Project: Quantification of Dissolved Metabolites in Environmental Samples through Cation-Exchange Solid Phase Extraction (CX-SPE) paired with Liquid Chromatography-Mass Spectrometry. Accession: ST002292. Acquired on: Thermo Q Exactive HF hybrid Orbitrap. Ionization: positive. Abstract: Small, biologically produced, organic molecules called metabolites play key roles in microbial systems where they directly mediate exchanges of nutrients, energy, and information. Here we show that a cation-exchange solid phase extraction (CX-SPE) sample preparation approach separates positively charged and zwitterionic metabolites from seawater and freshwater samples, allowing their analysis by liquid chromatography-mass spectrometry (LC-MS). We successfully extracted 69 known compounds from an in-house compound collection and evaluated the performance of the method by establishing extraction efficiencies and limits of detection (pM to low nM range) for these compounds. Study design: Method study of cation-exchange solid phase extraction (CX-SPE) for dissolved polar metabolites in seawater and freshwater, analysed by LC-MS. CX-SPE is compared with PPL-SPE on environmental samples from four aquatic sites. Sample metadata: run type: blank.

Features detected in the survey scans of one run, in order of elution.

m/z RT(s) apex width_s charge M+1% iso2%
107.071 48 2.2e4 17 - - -
308.197 48 2.0e4 43 - - -
182.118 48 1.9e4 16 - - -
352.260 48 1.8e4 10 - - -
154.134 48 1.7e4 8 - - -
299.160 49 2.9e4 9 - - -
239.149 49 2.3e4 71 - - -
212.164 49 1.9e4 7 - - -
245.113 50 2.7e4 41 - - -
512.504 50 2.7e4 72 - - -
251.055 50 2.6e4 9 - - -
215.103 50 2.5e4 50 - - -
288.290 51 5.2e4 81 - - -
150.113 51 2.1e4 7 - - -
217.107 51 2.1e4 7 - - -
130.061 51 1.9e4 6 - - -
433.255 51 1.8e4 9 - - -
371.327 51 1.8e4 10 - - -
115.051 51 1.7e4 7 - - -
492.325 51 5.0e4 80 - - -
251.991 51 3.5e4 78 - - -
208.170 51 2.8e4 50 - - -
398.994 51 2.3e4 34 - - -
167.045 51 1.9e4 14 - - -
131.082 51 1.8e4 8 - - -
484.058 52 2.3e4 20 - - -
170.129 52 1.8e4 5 - - -
370.963 53 5.7e4 77 - - -
165.102 53 5.3e4 84 - - -
475.297 53 2.8e4 66 - - -
145.986 53 2.3e4 37 - - -
334.234 53 1.7e4 8 - - -
412.390 54 3.6e4 77 - - -
131.163 54 3.0e4 68 - - -
172.153 54 2.5e4 61 - - -
156.102 54 2.2e4 39 - - -
318.301 54 2.2e4 9 - - -
94.053 54 2.0e4 7 - - -
65.027 55 5.0e4 81 - - -
432.388 55 2.4e4 22 - - -
82.066 55 1.9e4 19 - - -
95.050 55 1.9e4 10 - - -
431.014 56 5.4e4 63 - - -
96.058 56 2.6e4 58 - - -
220.133 56 2.4e4 35 - - -
533.350 56 2.1e4 19 - - -
82.053 56 2.1e4 25 - - -
194.997 57 2.3e4 14 - - -
213.160 57 2.2e4 12 - - -
231.134 58 1.3e5 83 - - -
229.199 58 2.5e4 42 - - -
275.104 58 2.2e4 10 - - -
220.170 58 1.9e4 9 - - -
281.150 58 1.8e4 11 - - -
283.166 58 1.8e4 8 - - -
243.150 59 7.9e4 93 - - -
503.124 59 6.8e4 59 - - -
212.898 59 3.8e4 50 - - -
211.297 59 3.8e4 60 - - -
425.179 59 3.8e4 41 - - -
275.278 59 3.6e4 76 - - -
371.092 59 3.4e4 76 - - -
458.025 59 3.0e4 65 - - -
286.185 59 2.3e4 24 - - -
297.192 59 2.1e4 27 - - -
214.984 59 2.0e4 41 - - -
317.171 59 2.0e4 18 - - -
371.327 59 1.7e4 4 - - -
261.160 60 2.3e4 15 - - -
313.143 60 1.9e4 12 - - -
392.192 61 2.5e4 42 - - -
177.113 61 1.8e4 12 - - -
381.178 61 1.7e4 6 - - -
413.988 62 7.7e4 74 - - -
226.122 62 2.6e4 27 - - -
166.087 62 2.1e4 11 - - -
410.184 62 1.9e4 26 - - -
180.113 63 2.0e4 17 - - -
399.972 64 2.6e4 63 - - -
107.061 65 5.1e4 76 - - -
186.222 65 4.0e4 79 - - -
120.081 65 3.4e4 75 - - -
144.081 65 3.4e4 15 - - -
141.114 65 2.8e4 41 - - -
115.095 65 2.2e4 15 - - -
352.260 65 2.1e4 13 - - -
253.059 65 1.6e4 15 - - -
456.027 66 6.5e4 65 - - -
656.253 66 5.0e4 49 - - -
112.062 66 4.1e4 15 - - -
438.179 66 3.5e4 76 - - -
120.056 66 2.9e4 16 - - -
526.199 66 2.2e4 32 - - -
67.030 66 2.1e4 16 - - -
163.087 66 2.0e4 21 - - -
226.211 66 1.9e4 14 - - -
403.234 66 1.7e4 9 - - -
286.176 66 1.7e4 12 - - -
397.398 66 1.7e4 6 - - -
79.042 67 3.2e4 75 - - -
370.186 67 2.3e4 41 - - -
167.118 67 2.0e4 24 - - -
91.042 67 1.8e4 23 - - -
246.134 67 1.8e4 6 - - -
505.121 67 2.9e4 46 - - -
151.033 67 2.3e4 21 - - -
84.058 67 2.3e4 8 - - -
277.155 67 2.1e4 11 - - -
153.066 67 1.6e4 7 - - -
150.113 68 2.8e4 24 - - -
106.066 68 2.1e4 14 - - -
301.203 68 2.0e4 18 - - -
112.095 69 2.5e4 8 - - -
182.190 69 2.1e4 18 - - -
158.081 69 1.6e4 6 - - -
217.107 70 2.1e4 9 - - -
107.071 70 2.0e4 14 - - -
550.710 70 1.9e4 7 - - -
176.118 70 1.8e4 8 - - -
163.075 71 2.5e4 66 - - -
141.066 71 2.0e4 15 - - -
286.249 72 3.3e4 80 - - -
162.103 72 3.2e4 76 - - -
315.301 72 3.1e4 74 - - -
108.045 72 2.6e4 17 - - -
227.842 72 2.0e4 6 - - -
108.069 72 1.6e4 8 - - -
353.936 73 7.4e4 78 - - -
447.160 73 3.8e4 61 - - -
323.057 73 3.8e4 73 - - -
403.234 73 2.7e4 5 - - -
244.264 73 2.1e4 16 - - -
181.015 73 1.8e4 11 - - -
136.112 73 1.7e4 9 - - -
95.050 73 1.7e4 10 - - -
268.014 74 9.4e4 88 - - -
113.091 74 7.4e4 83 - - -
140.986 74 5.4e4 83 - - -
230.248 74 5.3e4 87 - - -
371.327 74 2.1e4 15 - - -
259.148 74 2.1e4 6 - - -
166.086 74 2.0e4 17 - - -
235.108 74 2.0e4 12 - - -
366.250 74 1.7e4 12 - - -
340.083 75 1.5e5 80 - - -
339.621 75 6.7e4 58 - - -
282.030 75 5.4e4 81 - - -
223.977 75 4.4e4 80 - - -
329.280 75 4.3e4 28 - - -
292.015 75 4.2e4 73 - - -
355.935 75 3.8e4 73 - - -
505.222 75 3.6e4 78 - - -
299.161 75 2.4e4 26 - - -
318.301 75 2.2e4 16 - - -
216.095 75 2.2e4 7 - - -
226.211 75 2.1e4 11 - - -
61.062 75 2.1e4 32 - - -
179.126 75 1.9e4 14 - - -
101.080 75 1.7e4 8 - - -
275.104 75 1.7e4 11 - - -
429.016 76 1.2e5 67 - - -
506.206 76 3.3e4 75 - - -
252.049 76 2.8e4 39 - - -
383.400 76 2.3e4 11 - - -
145.097 76 2.0e4 32 - - -
390.239 76 1.8e4 7 - - -
344.229 76 1.7e4 5 - - -
145.076 77 4.3e4 40 - - -
198.185 77 2.6e4 63 - - -
273.254 77 1.9e4 10 - - -
446.168 78 8.1e4 69 - - -
474.145 78 2.8e4 44 - - -
97.065 78 2.6e4 8 - - -
398.126 78 2.6e4 19 - - -
220.170 78 2.3e4 12 - - -
244.153 78 2.0e4 5 - - -
406.057 78 2.0e4 10 - - -
288.144 78 1.8e4 15 - - -
613.246 79 3.4e4 78 - - -
372.961 79 2.6e4 48 - - -
134.071 79 2.3e4 40 - - -
281.150 79 2.1e4 12 - - -
152.107 79 1.8e4 8 - - -
157.170 80 2.7e4 68 - - -
213.160 80 2.3e4 20 - - -
151.012 80 2.2e4 11 - - -
453.149 80 2.2e4 4 - - -
385.198 80 2.1e4 6 - - -
334.234 80 1.7e4 15 - - -
540.535 81 2.8e4 72 - - -
255.207 81 2.0e4 24 - - -
114.111 81 2.0e4 14 - - -
153.066 81 1.9e4 8 - - -
142.142 81 1.7e4 7 - - -
468.185 82 1.1e5 9 1 35 -
420.121 82 5.5e4 63 - - -
449.338 82 3.7e4 78 - - -
179.118 82 2.4e4 74 - - -
369.135 82 2.2e4 19 - - -
75.094 82 2.1e4 8 - - -
